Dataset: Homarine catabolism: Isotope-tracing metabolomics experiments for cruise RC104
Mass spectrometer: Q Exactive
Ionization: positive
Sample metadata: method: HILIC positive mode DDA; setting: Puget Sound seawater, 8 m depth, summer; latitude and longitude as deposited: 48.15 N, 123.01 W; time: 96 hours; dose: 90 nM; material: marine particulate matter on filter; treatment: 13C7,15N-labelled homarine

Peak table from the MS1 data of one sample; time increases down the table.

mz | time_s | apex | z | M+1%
188.1279 | 220 | 5.5e4 | 1 | 14
279.0446 | 220 | 2.2e4 | - | -
124.1120 | 220 | 1.4e4 | - | -
93.0451 | 222 | 7.3e4 | - | -
125.0378 | 222 | 1.5e4 | - | -
255.1310 | 222 | 1.3e4 | - | -
324.2163 | 222 | 9.7e3 | - | -
125.0961 | 222 | 8.7e3 | - | -
384.1858 | 223 | 2.8e4 | 1 | 22
257.0626 | 223 | 1.3e4 | - | -
316.1873 | 223 | 1.0e4 | - | -
258.2787 | 223 | 7.9e3 | - | -
221.0951 | 225 | 5.2e4 | - | -
141.0656 | 225 | 4.7e4 | - | -
84.0578 | 225 | 4.2e4 | - | -
75.0559 | 225 | 1.5e4 | - | -
150.0548 | 225 | 1.3e4 | - | -
254.1092 | 225 | 1.3e4 | - | -
254.1152 | 225 | 1.1e4 | - | -
171.1206 | 225 | 8.6e3 | - | -
178.0721 | 226 | 6.0e4 | - | -
137.0585 | 226 | 1.9e4 | - | -
236.0728 | 226 | 7.8e3 | - | -
223.1173 | 228 | 1.4e4 | - | -
402.2240 | 228 | 1.1e4 | - | -
205.1068 | 228 | 8.6e3 | - | -
215.0888 | 228 | 8.5e3 | - | -
240.2318 | 228 | 7.8e3 | - | -
253.1059 | 229 | 5.3e4 | - | -
142.0861 | 229 | 2.7e4 | - | -
168.0653 | 229 | 2.4e4 | - | -
193.0081 | 229 | 1.4e4 | - | -
117.0660 | 229 | 1.0e4 | - | -
121.0237 | 229 | 8.8e3 | - | -
388.2322 | 229 | 8.5e3 | - | -
152.1165 | 230 | 8.3e3 | - | -
196.0801 | 230 | 7.8e3 | - | -
144.0765 | 232 | 1.5e4 | - | -
84.0578 | 233 | 4.3e4 | - | -
389.1411 | 233 | 2.8e4 | - | -
119.0605 | 233 | 2.5e4 | - | -
190.1264 | 233 | 2.0e4 | - | -
83.0557 | 233 | 1.7e4 | - | -
372.2486 | 233 | 1.1e4 | - | -
310.1491 | 233 | 8.7e3 | - | -
128.0706 | 235 | 3.0e4 | - | -
132.1018 | 236 | 6.6e4 | - | -
127.0493 | 236 | 1.6e4 | - | -
98.0603 | 236 | 1.6e4 | - | -
297.1664 | 236 | 1.5e4 | - | -
331.1970 | 236 | 1.4e4 | - | -
125.0363 | 238 | 5.5e4 | - | -
144.0653 | 238 | 4.1e4 | - | -
145.0970 | 238 | 3.4e4 | - | -
80.0500 | 238 | 2.2e4 | - | -
165.0657 | 238 | 2.1e4 | - | -
146.0810 | 238 | 2.0e4 | - | -
361.2074 | 238 | 1.1e4 | - | -
320.1811 | 238 | 9.8e3 | - | -
230.1383 | 238 | 9.0e3 | - | -
111.0393 | 238 | 8.5e3 | - | -
294.1443 | 239 | 2.1e4 | - | -
251.1056 | 239 | 1.5e4 | - | -
211.1050 | 239 | 1.3e4 | - | -
140.0105 | 239 | 9.9e3 | - | -
246.0539 | 240 | 2.5e4 | - | -
128.0464 | 240 | 1.2e4 | - | -
224.0584 | 240 | 1.0e4 | - | -
253.1177 | 242 | 3.6e4 | 1 | 16
215.1388 | 242 | 2.2e4 | - | -
156.9540 | 242 | 9.4e3 | - | -
286.1756 | 242 | 8.9e3 | - | -
282.1419 | 243 | 2.2e4 | - | -
520.3543 | 243 | 1.1e4 | - | -
229.1988 | 243 | 9.9e3 | - | -
247.1107 | 243 | 8.5e3 | - | -
290.1705 | 245 | 3.0e4 | - | -
126.0435 | 245 | 2.2e4 | - | -
131.0564 | 245 | 8.9e3 | - | -
290.1592 | 245 | 8.9e3 | - | -
680.4790 | 245 | 8.7e3 | - | -
139.0864 | 246 | 2.8e4 | - | -
312.1524 | 246 | 9.7e3 | - | -
126.0549 | 248 | 9.0e3 | - | -
84.0579 | 249 | 4.1e4 | - | -
241.1154 | 249 | 1.3e4 | - | -
475.2964 | 249 | 9.0e3 | - | -
278.2021 | 249 | 8.1e3 | - | -
276.1339 | 252 | 1.2e4 | - | -
260.1601 | 253 | 8.0e4 | - | -
223.1074 | 253 | 3.1e4 | - | -
131.0814 | 255 | 1.0e4 | - | -
235.1649 | 256 | 3.1e4 | - | -
128.9325 | 256 | 9.2e3 | - | -
107.0494 | 258 | 7.9e3 | - | -
170.1286 | 259 | 3.0e4 | - | -
161.1283 | 259 | 1.4e4 | - | -
202.2163 | 259 | 1.0e4 | - | -
358.2330 | 259 | 8.6e3 | - | -
220.1176 | 261 | 2.8e4 | - | -
265.1213 | 261 | 1.1e4 | - | -
214.0642 | 261 | 8.0e3 | - | -
194.0671 | 264 | 3.6e4 | 1 | 19
248.1488 | 264 | 2.5e4 | - | -
199.1109 | 264 | 2.0e4 | - | -
176.0350 | 265 | 1.6e4 | - | -
428.2748 | 265 | 9.4e3 | - | -
321.1651 | 265 | 9.3e3 | - | -
234.1333 | 266 | 2.5e4 | - | -
476.1791 | 266 | 2.2e4 | - | -
158.0810 | 266 | 1.9e4 | - | -
85.0401 | 266 | 1.1e4 | - | -
215.0884 | 266 | 8.0e3 | - | -
196.0966 | 268 | 1.6e4 | - | -
276.1073 | 270 | 1.8e4 | - | -
117.1023 | 271 | 2.1e4 | - | -
206.1021 | 271 | 1.6e4 | - | -
144.1381 | 274 | 6.4e4 | 1 | 10
84.0578 | 274 | 3.7e4 | - | -
312.1660 | 274 | 1.2e4 | - | -
106.0653 | 274 | 9.8e3 | - | -
108.0684 | 274 | 9.1e3 | - | -
99.0556 | 275 | 1.7e4 | - | -
169.0330 | 275 | 8.1e3 | - | -
149.0708 | 277 | 4.2e4 | - | -
113.0711 | 277 | 2.2e4 | - | -
233.1030 | 277 | 2.2e4 | - | -
255.1581 | 277 | 1.1e4 | - | -
377.1449 | 277 | 1.1e4 | - | -
122.0063 | 277 | 9.0e3 | - | -
282.1919 | 277 | 8.7e3 | - | -
101.0793 | 277 | 7.9e3 | - | -
215.0884 | 277 | 7.7e3 | - | -
190.9571 | 278 | 4.2e4 | - | -
62.9824 | 278 | 3.6e4 | - | -
141.0881 | 278 | 1.1e4 | - | -
258.1696 | 278 | 9.7e3 | - | -
231.0849 | 280 | 5.8e4 | 1 | 11
188.9574 | 280 | 4.2e4 | - | -
137.0684 | 280 | 3.0e4 | - | -
97.0400 | 280 | 2.9e4 | - | -
267.1559 | 280 | 1.3e4 | - | -
261.1634 | 280 | 1.1e4 | - | -
121.0761 | 280 | 8.4e3 | - | -
262.1645 | 280 | 7.9e3 | - | -
210.1002 | 281 | 2.1e4 | - | -
83.0557 | 281 | 1.4e4 | - | -
170.0810 | 281 | 1.2e4 | - | -
213.0936 | 281 | 9.0e3 | - | -
134.0474 | 281 | 8.6e3 | - | -
138.0911 | 281 | 7.8e3 | - | -
112.0619 | 282 | 4.0e4 | - | -
121.0886 | 282 | 8.9e3 | - | -
144.9272 | 284 | 2.1e4 | - | -
148.0964 | 284 | 8.3e3 | - | -
188.0663 | 287 | 5.1e4 | - | -
215.0885 | 288 | 9.4e3 | - | -
175.0500 | 288 | 9.0e3 | - | -
172.1330 | 291 | 1.0e4 | - | -
262.1433 | 291 | 9.0e3 | - | -
245.0951 | 292 | 9.2e3 | - | -
191.1024 | 292 | 8.0e3 | - | -
120.1019 | 294 | 3.4e4 | - | -
181.1696 | 295 | 1.1e4 | - | -
60.0580 | 295 | 8.7e3 | - | -
213.9096 | 297 | 1.2e4 | - | -
187.1261 | 297 | 1.1e4 | - | -
213.1464 | 297 | 9.5e3 | - | -
247.1648 | 297 | 8.1e3 | - | -
85.0513 | 298 | 2.0e4 | - | -
140.1432 | 298 | 1.6e4 | - | -
536.1645 | 298 | 1.4e4 | - | -
124.0950 | 298 | 1.1e4 | - | -
188.0915 | 298 | 8.1e3 | - | -
240.1703 | 298 | 7.9e3 | - | -
396.3941 | 298 | 7.8e3 | - | -
168.0252 | 300 | 1.4e4 | - | -
217.1584 | 300 | 8.7e3 | - | -
136.0914 | 301 | 2.4e4 | - | -
158.0962 | 301 | 1.1e4 | - | -
217.0885 | 301 | 1.1e4 | - | -
109.0762 | 301 | 1.0e4 | - | -
181.1625 | 301 | 9.3e3 | - | -
141.1384 | 301 | 8.7e3 | - | -
155.1177 | 301 | 8.6e3 | - | -
229.1907 | 301 | 8.3e3 | - | -
408.2220 | 303 | 6.6e4 | - | -
232.1540 | 303 | 4.3e4 | - | -
148.9932 | 303 | 3.4e4 | - | -
280.1287 | 303 | 1.6e4 | - | -
120.0386 | 303 | 1.5e4 | - | -
193.1333 | 303 | 1.4e4 | - | -
270.1106 | 303 | 1.3e4 | - | -
188.0373 | 303 | 1.3e4 | - | -
140.0557 | 303 | 1.2e4 | - | -
300.1548 | 303 | 1.2e4 | - | -
60.0579 | 303 | 1.1e4 | - | -
259.1688 | 303 | 8.2e3 | - | -
84.0579 | 304 | 4.9e4 | - | -
136.0905 | 304 | 4.3e4 | - | -
